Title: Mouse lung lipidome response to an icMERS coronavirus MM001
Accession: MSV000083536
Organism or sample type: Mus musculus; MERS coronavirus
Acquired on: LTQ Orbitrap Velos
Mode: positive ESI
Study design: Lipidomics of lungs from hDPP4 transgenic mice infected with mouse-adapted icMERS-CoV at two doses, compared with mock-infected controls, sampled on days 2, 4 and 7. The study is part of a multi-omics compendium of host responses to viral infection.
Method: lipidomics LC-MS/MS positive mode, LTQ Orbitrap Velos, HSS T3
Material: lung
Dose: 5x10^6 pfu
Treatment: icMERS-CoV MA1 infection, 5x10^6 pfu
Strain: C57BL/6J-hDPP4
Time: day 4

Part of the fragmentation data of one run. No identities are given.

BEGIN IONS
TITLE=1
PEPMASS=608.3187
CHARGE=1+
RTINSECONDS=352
184.0553 226
396.3754 34
422.2562 73
436.3721 33
450.3849 31
480.2754 199
490.3004 61
520.3831 76
547.4119 34
558.4652 38
572.4645 57
573.4272 44
574.4274 89
590.4175 659
591.4669 999
END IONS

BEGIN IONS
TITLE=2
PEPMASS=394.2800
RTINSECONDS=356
95.1139 70
99.0930 99
101.1222 63
115.1121 46
123.0402 148
125.1569 103
131.0707 37
137.1252 50
141.1174 87
142.9992 40
155.0316 33
171.1242 54
179.1545 40
223.2407 45
262.1786 32
278.2867 55
293.2804 46
294.2696 74
297.2129 80
318.1941 32
320.3861 134
321.3101 160
322.2657 37
331.2932 110
334.2322 87
335.2993 51
336.2786 77
348.3958 48
349.3058 272
352.3453 34
358.3692 76
359.3566 97
362.2210 159
363.3082 68
376.2990 999
377.2796 539
END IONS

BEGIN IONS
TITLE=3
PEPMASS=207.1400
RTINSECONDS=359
109.1173 38
113.0803 140
121.0872 39
135.1713 38
137.1292 57
147.1690 87
149.1513 182
161.2072 170
165.1082 225
166.0763 36
171.1483 55
177.1141 34
189.1794 999
190.1007 32
END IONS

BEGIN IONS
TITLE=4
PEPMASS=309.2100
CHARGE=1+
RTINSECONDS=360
123.0743 50
175.1339 39
181.1473 31
193.2058 36
225.2060 34
233.2343 43
235.1860 43
245.1907 41
249.1972 104
251.1785 119
263.1896 68
273.2147 106
277.2458 104
291.2375 999
292.2405 45
END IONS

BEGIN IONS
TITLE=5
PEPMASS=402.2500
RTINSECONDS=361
111.1489 43
123.0701 41
151.1234 47
167.1643 37
169.1046 77
171.1996 50
195.2102 36
216.2421 36
255.2577 41
265.2032 164
266.2407 262
271.2450 40
281.3018 56
283.2401 61
289.3158 49
297.2159 55
299.3155 36
321.3626 243
328.3120 52
333.3297 41
339.1960 739
342.3336 79
344.3042 35
349.3417 69
357.2986 765
358.2303 37
359.3454 46
366.3337 111
367.2899 163
368.3958 114
370.3375 86
383.4349 66
384.2956 999
385.2599 424
393.4076 643
394.3498 61
END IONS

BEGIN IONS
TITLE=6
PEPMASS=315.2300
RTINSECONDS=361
115.0618 869
149.0824 51
169.1949 321
170.1993 135
181.1752 31
212.1828 41
214.2564 35
216.1645 149
217.2187 250
231.1900 80
255.2326 63
257.3180 67
259.2809 242
269.2583 143
270.2324 75
273.2898 43
283.3054 125
297.2951 999
298.2835 95
306.2685 49
END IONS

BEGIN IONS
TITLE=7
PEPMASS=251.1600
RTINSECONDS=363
111.1452 31
113.0588 59
117.1410 41
121.0449 32
123.0322 778
129.0481 100
133.0955 36
147.1590 52
149.1013 52
151.0779 43
159.1254 40
173.1671 36
175.0906 106
179.0855 36
187.1312 167
191.1158 224
193.1082 85
195.1572 52
205.0885 134
209.1569 143
215.1567 296
223.1003 61
233.1293 999
234.2212 32
END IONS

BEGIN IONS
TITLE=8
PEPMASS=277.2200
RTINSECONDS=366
121.1563 64
123.0962 55
132.1671 89
135.1039 89
146.1602 241
147.0909 32
149.1234 109
151.0777 33
159.1789 32
161.1072 69
163.1345 125
173.1889 32
175.1750 45
177.1588 75
179.1088 57
181.1604 127
185.1873 37
193.1591 36
201.2205 35
203.1612 256
207.1332 73
213.1230 43
217.1960 140
219.1674 157
221.1202 92
231.0866 198
235.1896 102
241.1866 264
249.2077 55
259.2314 999
260.2225 101
END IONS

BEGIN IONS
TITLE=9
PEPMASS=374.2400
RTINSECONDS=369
99.0638 36
123.1480 34
129.0055 31
137.1663 35
151.1957 32
168.0508 64
169.1014 87
207.2104 45
239.1810 34
242.2375 34
251.2126 48
253.2846 42
255.2060 41
271.3170 101
286.2521 65
291.2843 295
293.2826 243
297.1740 61
300.2717 162
301.2135 31
311.2924 999
314.3199 51
316.3503 85
328.2945 70
329.2749 478
338.3004 64
339.3283 105
342.2897 76
344.3758 44
356.3149 991
357.2959 452
END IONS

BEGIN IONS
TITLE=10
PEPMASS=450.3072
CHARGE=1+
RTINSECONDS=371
99.0878 41
109.0344 42
123.0787 149
125.1692 37
137.1058 66
139.1363 44
141.1516 49
155.1462 57
157.1720 37
228.2566 42
257.2066 45
262.2659 62
274.1671 85
297.3105 44
329.3032 45
338.3858 60
369.3399 71
387.3148 328
389.2809 53
390.3558 92
391.4084 128
392.3580 986
393.3723 42
394.1913 41
403.8210 54
405.2689 371
406.4813 50
414.3594 84
415.3369 68
418.3703 84
425.7797 45
432.3219 999
433.4060 286
438.7768 97
442.0150 102
444.3649 109
END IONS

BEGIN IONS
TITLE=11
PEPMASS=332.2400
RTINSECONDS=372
88.1103 33
113.0328 314
151.1505 334
163.2136 35
179.1874 34
215.2592 32
216.1942 80
249.2099 35
251.2464 115
255.2507 57
258.2691 365
259.1075 35
269.2730 512
272.2865 54
276.2626 49
287.2477 316
289.1055 33
290.3344 107
297.3021 179
300.2797 66
314.3009 999
315.2955 658
END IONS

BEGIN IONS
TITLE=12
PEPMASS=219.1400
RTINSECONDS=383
135.0661 44
145.0786 76
149.1404 83
151.1139 31
159.0469 108
161.1790 119
163.1116 82
173.1145 150
175.1196 68
177.1471 112
177.9768 66
183.1624 42
191.1630 142
201.1418 999
END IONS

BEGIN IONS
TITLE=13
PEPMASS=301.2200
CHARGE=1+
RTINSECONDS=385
87.1048 75
117.0657 32
138.1801 36
147.1212 34
168.9746 61
185.1685 129
187.2365 55
195.2169 33
199.2043 118
201.2534 76
203.2401 78
209.2635 34
213.1880 60
217.2154 112
223.2033 41
227.1606 72
241.2341 206
255.3231 157
256.2636 32
257.2628 33
259.2983 37
265.3120 233
273.3341 56
283.2693 999
284.2667 83
END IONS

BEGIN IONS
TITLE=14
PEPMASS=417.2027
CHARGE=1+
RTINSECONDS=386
131.0981 30
157.1058 42
169.0773 117
170.1093 45
171.0537 47
187.1883 42
285.2652 35
289.2759 40
301.2483 38
303.1606 38
313.2170 36
329.1957 55
336.3719 37
341.3236 72
343.2766 49
353.3538 79
354.2859 84
356.3148 37
357.3273 130
359.1096 94
371.2462 175
372.2342 279
381.3865 68
382.3229 36
385.2523 149
398.2968 125
399.3032 999
400.2891 135
408.9360 83
END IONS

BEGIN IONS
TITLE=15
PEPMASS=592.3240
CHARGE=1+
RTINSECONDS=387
184.0734 337
258.2300 35
396.3115 49
412.2548 91
436.3455 96
444.2518 35
448.3399 138
451.3961 35
462.2798 96
474.3813 69
492.3497 113
504.3479 51
534.4611 40
547.5600 42
556.4289 210
557.4481 48
558.4379 197
560.3159 37
574.4496 999
575.4750 198
583.7450 38
END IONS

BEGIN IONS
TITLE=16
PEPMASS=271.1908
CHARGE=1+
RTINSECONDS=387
125.1543 54
165.1367 34
169.1244 35
171.2136 32
183.1784 93
186.1017 47
197.2087 43
207.2295 55
209.0661 32
211.2303 105
225.2372 213
226.2364 91
229.2637 75
235.2198 202
239.3023 45
243.0850 67
253.2665 999
254.2567 306
END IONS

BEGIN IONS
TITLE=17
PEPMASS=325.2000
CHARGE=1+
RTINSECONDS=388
123.0765 34
171.1811 33
179.1080 47
197.1510 35
209.2406 38
211.2487 49
223.1278 64
225.2453 63
237.2187 50
241.1857 76
243.1453 47
247.1311 32
251.2439 38
261.3180 33
265.2073 128
267.0938 125
269.2151 35
279.2393 92
280.2028 50
289.2316 172
290.2824 35
293.2645 132
297.2946 38
307.2427 999
308.2438 127
END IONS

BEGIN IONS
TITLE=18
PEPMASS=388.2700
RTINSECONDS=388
105.0699 156
106.0731 70
113.0597 52
121.1013 48
123.0803 64
133.0857 230
139.1122 39
177.1117 83
194.0089 999
267.1584 107
325.2010 137
356.2219 45
371.2285 133
END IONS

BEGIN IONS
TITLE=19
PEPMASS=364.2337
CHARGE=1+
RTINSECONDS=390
101.0597 56
139.1116 37
237.1721 139
264.1594 33
280.1667 45
292.2023 139
332.2231 72
346.2005 38
346.2487 999
END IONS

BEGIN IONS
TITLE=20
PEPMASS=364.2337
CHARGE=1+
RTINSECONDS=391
88.1004 838
248.1634 40
277.2789 43
280.1562 66
292.2428 118
301.2681 76
306.2650 44
318.3225 30
319.2549 108
328.3106 43
329.3017 45
332.2887 204
346.2582 999
347.2207 152
END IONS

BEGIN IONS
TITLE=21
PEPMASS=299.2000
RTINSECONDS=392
169.1575 49
171.1846 41
183.0281 49
185.1558 48
189.1701 48
196.1812 43
197.0896 115
198.0837 151
199.2243 33
200.2316 54
201.1765 168
203.1913 36
211.1701 33
215.1750 197
217.1905 30
225.2255 71
239.2222 154
240.2850 36
241.2025 43
243.1700 65
253.2523 145
254.1934 37
255.3023 44
257.2692 54
263.3072 117
267.1419 44
271.1819 85
281.2514 999
282.2714 68
END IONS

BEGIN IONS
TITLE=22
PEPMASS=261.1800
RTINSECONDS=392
139.0490 46
145.1631 39
147.1877 39
149.1182 263
161.1477 33
162.9998 53
165.1986 31
177.2265 41
201.2084 212
203.2569 93
205.2221 171
215.2333 155
230.2186 42
233.2202 152
243.2459 999
244.2445 87
END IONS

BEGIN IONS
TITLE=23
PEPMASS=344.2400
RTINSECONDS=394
140.1703 34
169.1686 70
170.1381 82
194.1152 32
263.2148 42
281.3165 231
284.2512 37
286.3463 58
298.3552 47
299.2609 354
308.2367 47
309.3068 126
312.3230 38
326.2798 586
327.2931 999
END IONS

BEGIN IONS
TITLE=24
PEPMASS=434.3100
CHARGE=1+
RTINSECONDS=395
332.3101 34
333.2715 999
371.1942 51
388.2770 32
389.3336 610
416.3432 135
417.3340 92
END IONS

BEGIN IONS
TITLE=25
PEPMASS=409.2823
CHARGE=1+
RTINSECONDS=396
349.3940 34
364.3885 73
391.4289 109
392.3650 999
END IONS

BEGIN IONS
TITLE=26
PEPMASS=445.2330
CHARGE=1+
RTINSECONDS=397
341.3664 38
371.3586 35
377.4269 34
382.4348 142
385.2833 92
387.2332 101
389.4194 36
400.2736 138
401.4494 35
409.3940 63
413.4034 97
415.1501 30
427.4227 523
428.3797 278
429.2025 459
436.8589 999
END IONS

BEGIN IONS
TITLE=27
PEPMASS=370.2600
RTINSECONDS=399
105.1174 41
140.1767 63
141.1855 39
155.1360 49
156.1687 73
169.1631 39
195.2080 56
211.2278 40
213.2368 40
223.2549 47
243.2362 37
247.2941 38
249.1427 43
250.2004 64
256.1708 41
268.1971 101
269.3224 74
272.2039 198
281.3233 65
286.2573 81
297.2614 79
299.3042 122
301.2752 40
307.3025 281
311.3666 45
312.2914 72
317.3206 224
319.3577 39
325.2622 383
334.2950 79
335.3664 340
338.3388 178
340.3562 38
352.2968 999
353.2641 303
362.2130 142
END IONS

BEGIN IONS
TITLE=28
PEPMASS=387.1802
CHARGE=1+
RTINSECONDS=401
97.0951 42
105.0994 999
119.1104 67
127.0340 133
145.0109 50
233.1469 70
245.2201 36
263.1604 159
265.2531 87
281.1804 495
342.3477 43
369.3534 151
370.3413 36
END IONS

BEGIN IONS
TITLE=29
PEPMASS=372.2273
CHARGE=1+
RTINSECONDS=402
245.1341 42
256.1498 33
259.2639 48
270.2643 51
274.2891 43
288.1448 875
289.1428 93
291.2421 45
309.2144 426
326.2866 124
327.1915 999
337.3024 70
340.2236 33
354.2274 424
355.2158 399
356.0537 31
END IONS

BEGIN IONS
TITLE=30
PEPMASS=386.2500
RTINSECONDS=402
91.0542 48
97.0651 83
98.0465 37
109.0649 68
119.0482 86
125.0957 68
143.1072 120
167.9937 107
171.8913 45
175.0743 50
285.1357 97
323.2209 71
368.2134 44
386.2475 999
END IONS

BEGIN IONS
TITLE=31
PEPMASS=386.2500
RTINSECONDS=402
105.0894 92
123.0802 39
125.1358 51
143.1490 58
155.1695 92
156.1076 51
163.1140 39
183.1979 55
193.1904 41
195.2386 93
213.1828 52
223.2316 40
265.2988 38
267.2029 92
269.1576 66
270.2609 89
281.2944 47
284.2936 48
285.2560 59
288.3571 46
297.2938 55
298.2039 37
301.3350 41
305.3317 42
315.3173 59
317.3388 60
319.0625 37
323.3037 529
328.3008 57
333.2982 109
341.2592 999
351.4066 165
354.3401 150
368.2958 695
369.3064 520
378.0981 43
END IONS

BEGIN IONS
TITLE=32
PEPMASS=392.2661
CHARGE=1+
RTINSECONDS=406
97.0616 119
121.1322 36
123.0973 78
149.0582 128
150.0555 55
153.1543 45
157.1527 110
167.1304 30
171.1882 68
261.1999 57
262.2348 48
279.3133 93
280.3478 130
291.3636 32
292.2866 999
295.3552 271
301.3034 120
308.3177 70
311.2302 102
313.3161 42
318.3024 190
329.1998 402
332.3128 84
334.3501 40
339.3307 53
347.2711 130
356.3350 67
357.4007 65
360.3499 71
374.3361 999
375.3811 172
384.3079 67
END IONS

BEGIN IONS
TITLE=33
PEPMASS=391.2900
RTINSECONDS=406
113.0873 366
149.0201 999
167.0660 156
169.2162 53
170.1595 38
177.1816 32
209.2548 35
233.1427 38
247.1681 38
261.0373 299
263.2337 111
277.2307 34
279.2578 815
289.3360 134
302.2771 175
303.2059 47
307.2622 81
315.2015 58
328.3715 79
331.3405 68
333.3304 156
334.3740 64
335.2753 31
346.2860 80
355.4215 90
356.4046 57
359.3168 86
373.3242 979
374.4160 205
END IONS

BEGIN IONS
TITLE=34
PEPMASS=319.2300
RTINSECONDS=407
203.2151 36
205.2198 37
235.2026 34
255.2982 33
261.1887 40
273.2627 62
283.2101 141
301.2078 999
302.1371 51
319.2317 309
END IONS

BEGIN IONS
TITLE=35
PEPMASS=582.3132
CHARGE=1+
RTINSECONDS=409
104.1070 407
113.0596 154
121.0649 43
131.0700 41
133.0856 141
165.0918 34
173.0804 81
177.1118 53
177.1281 30
184.0730 999
219.1735 63
221.1531 32
441.2587 35
495.2141 57
539.2358 49
564.3029 43
582.3145 471
END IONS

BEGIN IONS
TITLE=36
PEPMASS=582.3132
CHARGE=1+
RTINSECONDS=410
184.0721 40
296.0144 34
481.2763 999
521.4910 30
524.3564 66
550.3893 59
564.2930 313
565.3439 146
570.1943 78
573.8986 46
575.1389 130
576.1137 93
END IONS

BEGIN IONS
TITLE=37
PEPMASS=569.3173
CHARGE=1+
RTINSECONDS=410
102.0915 90
104.1070 148
142.0862 999
184.0730 349
185.0768 57
222.0751 79
235.1077 51
236.0911 52
237.0502 60
251.1024 67
252.0856 53
263.1023 136
293.1131 126
294.0970 64
307.0922 132
307.1651 243
311.1240 134
319.1656 78
321.1076 205
322.0915 60
323.1598 372
337.1748 49
339.1181 206
363.1545 54
365.1698 57
377.1714 99
390.1662 99
391.1502 76
395.1811 114
404.1812 111
405.1643 73
422.1914 92
423.1761 739
492.2336 86
506.2491 154
569.3166 57
END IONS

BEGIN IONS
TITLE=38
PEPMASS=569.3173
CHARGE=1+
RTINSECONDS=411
323.2460 41
423.2853 262
468.3445 330
492.3424 79
506.3224 87
524.2811 999
525.0900 36
551.4518 57
END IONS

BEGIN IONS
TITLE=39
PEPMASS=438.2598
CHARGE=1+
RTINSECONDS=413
235.1857 37
318.2823 105
319.2615 264
336.3080 99
337.2875 617
338.2639 999
364.3308 37
379.3576 33
390.3694 33
394.3014 111
407.2984 118
421.3148 641
422.3269 92
END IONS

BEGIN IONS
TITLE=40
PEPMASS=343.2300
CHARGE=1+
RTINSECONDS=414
101.0826 111
119.0616 196
127.0812 90
147.1311 59
163.2092 152
170.1808 400
223.0874 151
231.1248 221
249.7934 121
287.3439 51
325.3723 999
326.0901 69
END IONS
